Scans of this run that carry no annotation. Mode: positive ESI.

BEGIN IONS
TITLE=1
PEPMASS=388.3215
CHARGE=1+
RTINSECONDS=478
278.218 56
294.331 5
296.282 39
325.215 4
331.167 5
332.162 13
343.212 100
343.927 4
END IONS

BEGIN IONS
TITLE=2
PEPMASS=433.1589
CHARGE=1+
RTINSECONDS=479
147.137 2
159.034 2
215.094 11
223.035 10
226.969 2
244.987 15
271.230 3
279.102 31
321.017 39
323.027 5
335.173 8
377.081 100
378.087 2
387.228 10
388.208 29
415.356 6
416.309 6
END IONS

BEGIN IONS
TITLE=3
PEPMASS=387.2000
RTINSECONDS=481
101.061 2
175.017 16
231.081 11
275.071 9
331.134 100
387.198 8
END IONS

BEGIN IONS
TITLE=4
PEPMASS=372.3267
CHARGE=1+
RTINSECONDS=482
90.070 10
96.911 9
101.010 10
116.969 19
126.888 9
129.055 12
165.123 9
188.867 8
195.038 34
196.042 45
226.273 7
258.148 8
286.010 10
336.255 100
343.023 8
END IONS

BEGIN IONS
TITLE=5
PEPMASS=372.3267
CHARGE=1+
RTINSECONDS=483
129.036 13
130.091 6
177.207 5
240.236 6
242.109 6
253.201 10
254.197 5
259.303 15
260.166 15
292.043 5
296.271 5
298.272 8
309.318 12
312.129 6
315.197 13
323.157 11
327.262 50
329.266 13
330.124 13
336.385 56
337.299 16
340.283 17
341.340 5
344.192 5
354.243 64
355.288 100
356.157 91
357.160 8
END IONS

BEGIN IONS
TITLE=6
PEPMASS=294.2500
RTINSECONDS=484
135.118 2
147.118 5
165.129 2
173.134 2
231.213 5
241.198 8
249.224 6
259.208 14
277.219 100
END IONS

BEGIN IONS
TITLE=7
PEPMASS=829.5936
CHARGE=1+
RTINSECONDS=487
219.143 100
489.066 3
534.610 4
546.247 5
580.383 5
591.722 3
623.025 3
627.762 4
659.232 5
672.677 4
679.125 4
688.142 3
725.302 3
728.757 5
735.924 14
743.586 5
744.463 9
767.444 4
769.386 3
770.620 3
783.226 3
786.205 7
787.521 6
802.263 9
807.074 5
809.724 4
811.448 14
812.413 17
END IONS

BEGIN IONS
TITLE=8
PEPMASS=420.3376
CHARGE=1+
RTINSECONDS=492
285.213 3
313.058 3
343.157 2
357.229 100
375.211 58
377.016 2
393.290 2
402.143 7
403.136 20
END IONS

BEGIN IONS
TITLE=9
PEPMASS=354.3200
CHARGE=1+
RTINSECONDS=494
103.076 100
105.101 6
118.153 6
169.972 6
247.183 5
285.012 40
352.659 7
END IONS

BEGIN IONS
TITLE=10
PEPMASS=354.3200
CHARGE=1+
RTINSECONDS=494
103.139 90
155.190 3
172.044 4
175.082 65
194.129 5
198.200 5
216.225 4
225.112 5
239.157 3
262.259 3
267.050 28
268.966 4
280.263 5
281.140 3
282.244 4
291.240 12
294.213 7
295.324 9
308.328 6
309.226 35
310.044 6
319.270 8
322.345 7
323.115 3
325.219 5
334.279 5
336.130 28
337.281 100
END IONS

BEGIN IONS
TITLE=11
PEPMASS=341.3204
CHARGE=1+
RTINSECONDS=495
181.174 6
197.221 5
240.938 3
253.187 3
267.194 11
269.232 100
270.218 5
278.257 25
285.256 15
287.313 5
292.271 2
294.287 3
295.222 6
296.296 4
305.310 5
309.340 5
310.361 5
323.276 97
324.348 9
END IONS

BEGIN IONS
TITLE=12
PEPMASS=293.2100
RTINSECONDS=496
139.149 2
149.181 4
156.097 2
157.048 4
159.058 3
183.226 2
209.171 5
219.105 2
229.202 5
233.040 2
235.154 2
247.160 26
249.201 4
251.255 2
257.223 9
258.216 6
261.154 5
265.312 4
275.155 100
276.190 41
END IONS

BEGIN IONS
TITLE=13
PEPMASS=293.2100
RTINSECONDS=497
149.026 5
156.037 2
157.050 4
163.040 3
183.153 3
209.171 6
229.101 6
232.993 2
237.286 2
247.143 33
249.132 3
251.177 3
257.169 10
258.188 5
261.147 2
265.228 3
275.127 100
276.167 38
END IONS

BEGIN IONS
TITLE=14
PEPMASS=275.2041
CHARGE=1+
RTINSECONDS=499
127.086 6
131.091 3
133.039 4
145.109 2
149.079 10
163.202 6
165.185 2
173.167 3
174.979 3
177.148 11
179.116 21
187.236 3
191.118 4
201.251 2
215.144 7
219.148 6
229.177 26
231.098 5
233.156 6
239.157 5
247.189 100
257.154 69
258.170 4
END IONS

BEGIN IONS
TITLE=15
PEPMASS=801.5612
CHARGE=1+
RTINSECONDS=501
203.081 4
219.112 100
504.513 2
560.332 4
728.408 9
757.606 3
782.151 3
783.813 15
784.646 20
END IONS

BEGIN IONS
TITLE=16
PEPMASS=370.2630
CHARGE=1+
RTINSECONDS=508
184.203 7
191.196 5
195.109 10
239.139 5
240.165 8
258.230 8
268.909 6
279.170 16
282.141 7
295.961 13
307.265 15
310.070 12
311.094 14
312.279 7
314.153 14
321.134 5
323.340 4
325.239 100
325.975 12
327.160 6
328.926 61
332.269 7
334.220 6
335.202 6
338.161 37
352.254 49
353.145 33
361.201 12
END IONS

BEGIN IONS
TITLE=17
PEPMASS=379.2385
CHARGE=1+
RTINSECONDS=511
94.130 4
163.110 6
165.980 5
171.080 5
196.138 7
236.128 75
286.190 18
298.228 21
316.239 8
326.223 8
332.223 54
337.705 5
344.234 100
361.254 6
362.245 41
END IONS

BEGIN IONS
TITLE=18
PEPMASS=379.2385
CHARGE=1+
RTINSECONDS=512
163.210 23
219.174 76
229.178 5
236.112 12
241.151 7
252.064 3
279.342 6
285.220 5
292.247 6
303.944 4
305.312 14
306.153 100
307.250 6
317.339 5
318.170 4
323.145 6
325.270 8
332.272 25
334.354 8
338.029 6
343.251 15
344.273 71
347.237 17
348.387 6
361.177 76
362.172 83
363.356 13
371.413 6
END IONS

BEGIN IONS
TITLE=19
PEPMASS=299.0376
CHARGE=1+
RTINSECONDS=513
72.042 10
100.090 100
225.900 23
227.174 4
239.209 4
245.229 4
253.241 9
263.244 9
264.266 5
266.986 4
280.259 7
281.223 42
282.220 8
END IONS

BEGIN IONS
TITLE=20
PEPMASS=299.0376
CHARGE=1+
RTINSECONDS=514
72.084 11
100.091 100
225.879 24
239.296 3
253.252 11
263.239 8
264.314 3
267.247 3
280.297 10
281.336 39
282.254 11
END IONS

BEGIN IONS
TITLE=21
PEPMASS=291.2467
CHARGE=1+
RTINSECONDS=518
109.108 3
115.122 14
150.170 5
151.098 27
161.137 12
175.132 7
179.097 7
185.157 5
189.192 10
192.016 3
193.167 13
199.208 10
203.121 53
207.135 8
215.036 6
217.116 15
221.180 4
231.211 29
233.140 9
235.187 31
245.239 14
247.233 8
259.246 100
260.215 8
263.236 7
273.191 88
274.218 67
274.828 3
END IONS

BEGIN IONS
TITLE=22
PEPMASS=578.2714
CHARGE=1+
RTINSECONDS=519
128.120 11
192.084 2
369.223 8
451.206 4
520.262 21
522.305 21
533.419 4
560.288 100
561.262 7
END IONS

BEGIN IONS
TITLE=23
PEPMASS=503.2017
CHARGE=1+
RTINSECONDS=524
135.022 3
147.118 2
313.123 3
315.043 18
369.186 4
391.075 5
447.138 100
503.201 79
END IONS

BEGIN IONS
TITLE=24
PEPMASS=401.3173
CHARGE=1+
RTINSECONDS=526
198.983 15
212.179 12
253.022 18
255.023 14
257.209 14
275.123 31
281.086 12
289.072 11
300.198 46
301.221 54
302.062 12
314.233 14
323.326 10
329.181 11
337.197 28
338.237 48
341.092 41
345.243 25
346.127 11
355.135 39
356.226 16
357.298 15
359.928 15
369.230 88
371.378 26
383.372 100
384.134 49
392.734 40
END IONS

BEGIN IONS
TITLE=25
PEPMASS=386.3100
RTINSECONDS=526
162.991 71
212.870 84
239.095 92
249.187 100
289.694 82
301.245 80
371.051 75
END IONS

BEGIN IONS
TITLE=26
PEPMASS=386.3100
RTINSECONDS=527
129.027 2
229.025 22
276.221 17
284.203 3
285.150 18
287.249 2
292.198 3
305.246 2
323.146 49
326.071 3
328.182 4
331.095 100
341.229 31
351.368 3
354.278 2
368.345 17
369.220 30
END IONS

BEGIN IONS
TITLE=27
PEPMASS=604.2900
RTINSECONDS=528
109.102 16
137.098 2
155.108 47
172.135 100
173.119 25
321.032 4
369.187 3
377.095 44
433.158 47
531.195 3
569.248 2
587.259 37
604.286 6
END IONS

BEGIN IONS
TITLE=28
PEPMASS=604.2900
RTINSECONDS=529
136.999 2
155.008 14
172.048 97
279.131 4
297.138 2
377.069 18
433.132 78
541.284 2
549.345 3
560.156 2
586.562 10
587.296 100
588.342 2
END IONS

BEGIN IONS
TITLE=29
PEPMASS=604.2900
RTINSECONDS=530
137.123 2
155.150 14
172.062 85
172.864 2
279.157 4
377.069 16
433.177 70
493.306 2
586.145 5
587.292 100
END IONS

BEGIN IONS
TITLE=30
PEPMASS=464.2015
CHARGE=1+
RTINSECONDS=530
117.011 4
151.112 2
156.096 2
159.894 2
165.033 15
183.043 46
194.059 12
212.069 7
229.005 100
231.745 2
258.031 7
312.062 2
361.100 5
370.200 2
379.111 13
417.162 28
435.173 56
464.202 6
END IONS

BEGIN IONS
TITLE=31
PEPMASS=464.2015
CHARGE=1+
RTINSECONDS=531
194.072 3
195.020 3
228.974 10
257.994 20
408.173 3
417.266 5
419.289 7
429.284 3
434.219 2
435.152 100
436.001 4
446.311 14
447.175 34
455.846 4
END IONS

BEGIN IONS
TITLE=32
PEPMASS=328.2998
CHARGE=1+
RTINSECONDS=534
98.985 100
112.022 12
170.120 22
177.892 13
251.832 16
310.053 12
328.300 19
END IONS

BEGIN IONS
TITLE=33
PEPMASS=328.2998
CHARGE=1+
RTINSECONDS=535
125.117 5
170.183 13
171.131 5
175.013 23
177.152 7
183.096 5
199.182 5
214.185 6
231.945 3
242.229 4
250.986 86
252.076 31
253.047 100
255.107 7
265.212 4
268.307 15
269.982 5
278.216 3
284.838 5
286.291 4
292.271 15
293.358 10
296.291 8
300.319 6
310.228 73
311.274 62
312.206 4
319.374 6
END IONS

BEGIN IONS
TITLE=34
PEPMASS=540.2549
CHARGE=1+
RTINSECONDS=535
179.049 2
181.028 3
195.044 2
283.112 4
313.123 9
369.187 27
439.133 45
495.196 100
END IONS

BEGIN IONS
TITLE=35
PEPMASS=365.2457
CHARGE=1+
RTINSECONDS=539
194.117 6
206.117 26
221.128 11
222.136 3
233.128 4
234.149 97
239.139 61
248.164 3
253.154 6
318.243 100
334.238 19
365.244 29
END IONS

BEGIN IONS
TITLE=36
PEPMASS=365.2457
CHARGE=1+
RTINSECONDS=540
194.145 5
206.112 15
220.253 2
233.117 3
234.130 96
234.836 5
237.238 2
239.117 100
240.044 3
248.214 4
251.231 2
253.121 11
267.261 3
276.102 2
278.294 2
305.188 5
307.329 2
318.263 78
333.233 3
334.234 74
347.242 24
END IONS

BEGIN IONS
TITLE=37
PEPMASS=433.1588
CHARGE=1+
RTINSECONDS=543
159.076 2
187.113 2
215.105 11
223.006 11
244.967 13
271.219 3
279.052 30
321.027 45
322.944 6
335.244 9
377.117 100
388.328 6
415.293 4
416.344 4
END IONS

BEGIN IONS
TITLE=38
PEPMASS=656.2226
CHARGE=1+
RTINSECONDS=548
543.341 3
544.505 5
584.917 2
592.734 2
599.326 10
600.402 8
611.327 100
612.352 2
620.577 6
637.527 5
638.477 13
639.375 9
644.275 4
648.473 2
END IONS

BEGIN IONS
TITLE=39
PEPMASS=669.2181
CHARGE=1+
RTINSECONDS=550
259.184 11
272.892 16
295.263 23
340.197 14
461.960 11
463.042 29
487.192 19
496.344 11
522.734 18
535.377 13
536.421 16
551.447 12
579.137 13
613.414 23
614.441 17
622.348 28
623.387 70
624.486 49
630.707 57
631.619 11
634.074 25
640.142 13
641.408 28
651.047 95
652.169 100
653.232 12
654.317 16
660.761 21
END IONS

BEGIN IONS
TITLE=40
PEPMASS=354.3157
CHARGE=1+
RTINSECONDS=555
103.122 100
158.119 5
175.115 28
194.190 23
221.243 7
222.188 4
249.175 7
253.264 5
255.259 5
263.237 8
267.078 52
269.056 5
281.180 10
282.276 11
290.157 8
291.025 16
293.110 6
294.157 10
295.259 15
308.201 8
309.245 50
309.988 8
318.289 19
323.204 72
324.215 5
326.296 11
336.286 94
337.239 90
END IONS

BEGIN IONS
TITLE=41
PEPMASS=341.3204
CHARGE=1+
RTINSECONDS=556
195.044 18
217.161 17
260.994 73
265.951 17
287.225 31
309.946 18
341.320 100
END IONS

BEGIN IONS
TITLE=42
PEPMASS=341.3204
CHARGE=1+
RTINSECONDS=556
269.157 17
278.193 100
279.138 2
281.223 3
295.309 3
296.240 3
323.256 30
END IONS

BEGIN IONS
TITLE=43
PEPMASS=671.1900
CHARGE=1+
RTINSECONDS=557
147.118 9
163.017 7
189.166 3
239.049 7
260.995 3
295.112 4
392.994 5
423.004 80
469.025 3
499.035 17
525.089 9
555.100 100
556.102 2
611.163 80
612.171 3
END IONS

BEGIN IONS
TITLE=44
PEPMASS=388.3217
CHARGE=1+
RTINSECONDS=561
185.129 2
278.248 85
279.135 2
294.270 5
296.266 36
325.242 5
332.140 10
341.986 3
343.228 100
371.209 3
END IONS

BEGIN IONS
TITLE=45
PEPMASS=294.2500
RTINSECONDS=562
121.103 2
133.103 2
135.118 2
147.118 3
151.113 3
159.118 2
161.134 5
165.129 3
170.119 4
175.150 2
179.145 9
196.172 6
231.213 4
241.198 5
249.224 4
259.208 13
276.235 4
277.219 100
END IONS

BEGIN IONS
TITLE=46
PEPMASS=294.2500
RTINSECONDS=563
170.124 4
196.136 9
241.197 3
259.227 10
276.247 24
277.218 100
END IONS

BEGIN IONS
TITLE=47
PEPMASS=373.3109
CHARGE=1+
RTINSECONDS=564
139.111 4
149.074 9
156.031 12
166.051 10
179.087 4
191.097 2
194.159 5
198.136 6
208.155 3
247.153 5
257.176 3
274.338 6
275.198 100
292.191 56
293.214 4
327.336 3
328.235 4
337.182 3
355.336 16
356.329 4
357.164 7
END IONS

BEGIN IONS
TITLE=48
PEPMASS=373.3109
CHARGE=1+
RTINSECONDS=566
139.099 3
149.072 11
156.080 14
157.181 3
166.097 10
179.180 4
191.186 5
194.120 4
198.229 6
199.186 3
208.228 4
229.193 3
247.163 4
257.265 5
258.213 3
259.231 4
274.213 8
275.167 100
276.049 3
292.219 49
293.227 4
327.205 3
328.279 4
337.265 4
341.210 3
355.273 21
356.241 7
357.058 8
END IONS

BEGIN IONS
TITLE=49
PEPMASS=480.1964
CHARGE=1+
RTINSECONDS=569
165.033 5
331.134 14
339.043 3
377.095 19
387.197 26
395.106 65
407.108 2
424.134 3
433.159 35
451.169 100
480.197 20
END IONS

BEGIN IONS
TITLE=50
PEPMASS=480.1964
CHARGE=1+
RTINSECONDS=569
387.277 2
393.343 2
395.120 5
424.178 15
433.281 8
450.510 3
451.189 100
452.059 2
462.293 8
463.210 54
END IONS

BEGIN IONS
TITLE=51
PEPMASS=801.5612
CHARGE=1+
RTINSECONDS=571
203.218 7
219.072 100
504.078 4
560.273 5
728.368 7
783.583 12
784.576 26
END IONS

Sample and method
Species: Mus musculus
Instrument: LTQ Orbitrap Velos
Preparation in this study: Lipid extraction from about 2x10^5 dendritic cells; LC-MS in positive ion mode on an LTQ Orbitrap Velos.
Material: dendritic cells
Time: 0 h
Treatment: untreated
Method: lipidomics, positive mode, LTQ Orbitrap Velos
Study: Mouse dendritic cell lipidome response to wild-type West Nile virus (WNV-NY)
